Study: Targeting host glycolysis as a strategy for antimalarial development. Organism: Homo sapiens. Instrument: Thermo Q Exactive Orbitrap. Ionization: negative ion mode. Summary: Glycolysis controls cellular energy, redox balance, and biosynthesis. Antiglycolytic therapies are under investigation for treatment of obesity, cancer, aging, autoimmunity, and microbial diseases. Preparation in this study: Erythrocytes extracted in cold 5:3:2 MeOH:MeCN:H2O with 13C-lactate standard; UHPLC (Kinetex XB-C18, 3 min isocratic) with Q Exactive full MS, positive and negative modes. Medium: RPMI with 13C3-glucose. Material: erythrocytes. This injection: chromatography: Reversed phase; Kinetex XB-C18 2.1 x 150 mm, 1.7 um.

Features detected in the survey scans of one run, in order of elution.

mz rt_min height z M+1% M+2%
154.995 0.09 9.3e3 - - -
123.030 0.09 7.2e3 - - -
120.029 0.13 6.9e3 - - -
180.066 0.14 8.8e3 - - -
195.051 0.15 8.3e3 - - -
207.105 0.15 7.7e3 - - -
61.988 0.15 7.4e3 - - -
69.010 0.17 6.7e3 - - -
305.023 0.18 8.9e3 - - -
96.976 0.18 6.5e3 - - -
80.000 0.19 8.0e3 - - -
137.054 0.21 1.0e4 - - -
137.071 0.21 1.0e4 - - -
211.133 0.21 9.8e3 - - -
122.060 0.21 8.9e3 - - -
210.931 0.22 9.4e3 - - -
131.008 0.22 8.3e3 - - -
86.000 0.22 7.8e3 - - -
60.008 0.23 9.0e3 - - -
179.082 0.23 8.3e3 - - -
338.060 0.23 8.1e3 - - -
171.047 0.24 9.7e3 - - -
143.034 0.24 9.5e3 - - -
428.873 0.24 8.0e3 - - -
115.002 0.24 7.5e3 - - -
75.018 0.27 9.6e3 - - -
159.047 0.27 9.5e3 - - -
160.060 0.27 9.4e3 - - -
209.093 0.27 8.2e3 - - -
192.077 0.27 7.7e3 - - -
151.014 0.27 7.7e3 - - -
118.049 0.28 7.6e3 - - -
139.022 0.28 7.1e3 - - -
91.930 0.30 8.1e3 - - -
126.066 0.31 8.8e3 - - -
204.903 0.31 8.1e3 - - -
83.026 0.32 8.6e3 - - -
69.009 0.32 7.1e3 - - -
86.000 0.35 7.8e3 - - -
171.047 0.35 7.5e3 - - -
140.082 0.36 8.0e3 - - -
175.071 0.36 6.5e3 - - -
194.988 0.36 5.7e3 - - -
94.039 0.37 9.6e3 - - -
162.048 0.37 9.4e3 - - -
90.922 0.37 8.3e3 - - -
238.119 0.37 6.8e3 - - -
213.908 0.37 6.8e3 - - -
80.964 0.39 1.1e4 - - -
305.023 0.39 8.5e3 - - -
159.065 0.40 9.3e3 - - -
159.055 0.41 8.3e3 - - -
180.988 0.41 7.9e3 - - -
61.988 0.44 7.9e3 - - -
205.072 0.44 7.8e3 - - -
168.029 0.44 7.5e3 - - -
237.973 0.45 1.2e4 - - -
151.061 0.45 9.1e3 - - -
187.072 0.46 1.1e4 - - -
180.066 0.46 9.7e3 - - -
219.098 0.46 9.6e3 - - -
184.035 0.46 9.3e3 - - -
204.903 0.46 8.9e3 - - -
191.019 0.46 8.2e3 - - -
99.055 0.46 8.1e3 - - -
61.988 0.46 7.7e3 - - -
118.931 0.46 7.7e3 - - -
160.060 0.46 7.4e3 - - -
188.971 0.48 9.7e3 - - -
137.045 0.49 1.2e4 - - -
140.082 0.50 8.9e3 - - -
77.012 0.51 7.6e3 - - -
89.924 0.53 8.4e3 - - -
167.056 0.54 1.1e4 - - -
91.930 0.54 7.7e3 - - -
134.895 0.55 1.0e4 - - -
178.971 0.55 9.8e3 - - -
172.072 0.55 6.5e3 - - -
73.039 0.56 8.6e3 - - -
223.028 0.56 7.5e3 - - -
222.120 0.56 7.5e3 - - -
185.056 0.56 7.4e3 - - -
69.009 0.56 7.0e3 - - -
158.089 0.56 6.8e3 - - -
253.119 0.58 8.4e3 - - -
127.998 0.60 1.0e4 - - -
116.923 0.60 8.1e3 - - -
252.135 0.60 7.2e3 - - -
434.266 0.62 9.3e3 - - -
124.002 0.62 8.6e3 - - -
225.062 0.63 1.0e4 - - -
291.989 0.63 9.9e3 - - -
171.047 0.63 9.5e3 - - -
210.931 0.63 9.2e3 - - -
131.008 0.63 8.2e3 - - -
108.027 0.64 1.1e4 - - -
142.013 0.64 1.1e4 - - -
183.040 0.64 9.7e3 - - -
125.023 0.64 9.5e3 - - -
168.029 0.64 9.1e3 - - -
63.991 0.64 8.4e3 - - -
260.104 0.64 8.2e3 - - -
141.010 0.64 7.5e3 - - -
123.030 0.64 7.5e3 - - -
131.035 0.64 7.1e3 - - -
152.082 0.64 6.9e3 - - -
119.008 0.65 1.2e4 - - -
237.091 0.65 1.0e4 - - -
182.988 0.65 9.7e3 - - -
211.133 0.65 9.0e3 - - -
175.995 0.65 8.0e3 - - -
115.001 0.65 7.2e3 - - -
264.160 0.67 9.2e3 - - -
80.000 0.67 7.1e3 - - -
166.013 0.67 6.5e3 - - -
90.922 0.68 6.3e3 - - -
126.066 0.69 1.1e4 - - -
143.990 0.69 8.6e3 - - -
124.003 0.69 7.1e3 - - -
338.060 0.71 8.8e3 - - -
101.005 0.71 7.4e3 - - -
183.138 0.72 9.5e3 - - -
118.931 0.72 8.6e3 - - -
248.973 0.72 8.1e3 - - -
164.034 0.73 1.2e4 - - -
130.094 0.73 1.0e4 - - -
318.974 0.73 9.1e3 - - -
143.020 0.73 8.7e3 - - -
237.974 0.74 1.1e4 - - -
116.919 0.74 9.0e3 - - -
141.054 0.76 1.1e4 - - -
180.066 0.76 8.6e3 - - -
86.000 0.76 7.5e3 - - -
187.133 0.77 1.2e4 - - -
171.065 0.77 1.1e4 - - -
97.028 0.77 8.2e3 - - -
223.028 0.77 7.8e3 - - -
252.135 0.77 7.6e3 - - -
151.014 0.77 7.6e3 - - -
238.119 0.77 6.9e3 - - -
183.004 0.78 8.6e3 - - -
172.035 0.78 7.1e3 - - -
256.167 0.78 6.3e3 - - -
208.061 0.80 9.6e3 - - -
163.076 0.81 9.0e3 - - -
173.056 0.83 9.5e3 - - -
60.017 0.85 1.1e4 - - -
222.120 0.85 9.7e3 - - -
83.026 0.85 9.1e3 - - -
168.029 0.85 9.0e3 - - -
175.071 0.85 8.4e3 - - -
205.072 0.85 8.3e3 - - -
118.968 0.85 7.8e3 - - -
192.077 0.85 7.3e3 - - -
218.959 0.86 9.5e3 - - -
237.091 0.86 9.3e3 - - -
159.055 0.86 7.4e3 - - -
179.082 0.89 7.6e3 - - -
139.022 0.89 7.1e3 - - -
182.988 0.90 8.7e3 - - -
68.011 0.91 1.2e4 - - -
242.220 0.91 1.0e4 - - -
122.060 0.91 8.8e3 - - -
143.034 0.91 8.1e3 - - -
142.061 0.91 7.7e3 - - -
153.041 0.91 7.5e3 - - -
130.058 0.92 1.1e4 - - -
143.990 0.92 9.5e3 - - -
188.971 0.92 9.1e3 - - -
154.995 0.92 8.5e3 - - -
183.040 0.92 8.4e3 - - -
223.118 0.92 7.9e3 - - -
116.919 0.92 7.6e3 - - -
171.047 0.92 6.4e3 - - -
305.023 0.94 1.3e4 - - -
183.004 0.94 8.7e3 - - -
338.060 0.94 8.7e3 - - -
434.266 0.94 8.7e3 - - -
121.051 0.95 7.8e3 - - -
80.964 0.95 7.2e3 - - -
118.968 0.96 6.9e3 - - -
106.917 0.96 6.9e3 - - -
170.027 0.97 7.9e3 - - -
89.924 0.97 7.7e3 - - -
428.874 0.97 7.6e3 - - -
181.035 0.99 1.2e4 - - -
198.051 0.99 1.0e4 - - -
91.930 0.99 9.0e3 - - -
204.903 0.99 7.9e3 - - -
140.082 0.99 7.2e3 - - -
167.081 1.00 8.0e3 - - -
114.979 1.01 1.1e4 - - -
180.988 1.01 9.8e3 - - -
144.102 1.01 9.7e3 - - -
143.020 1.01 8.9e3 - - -
210.931 1.01 7.6e3 - - -
137.071 1.01 7.3e3 - - -
118.049 1.01 7.2e3 - - -
244.985 1.03 1.2e4 - - -
162.055 1.04 8.8e3 - - -
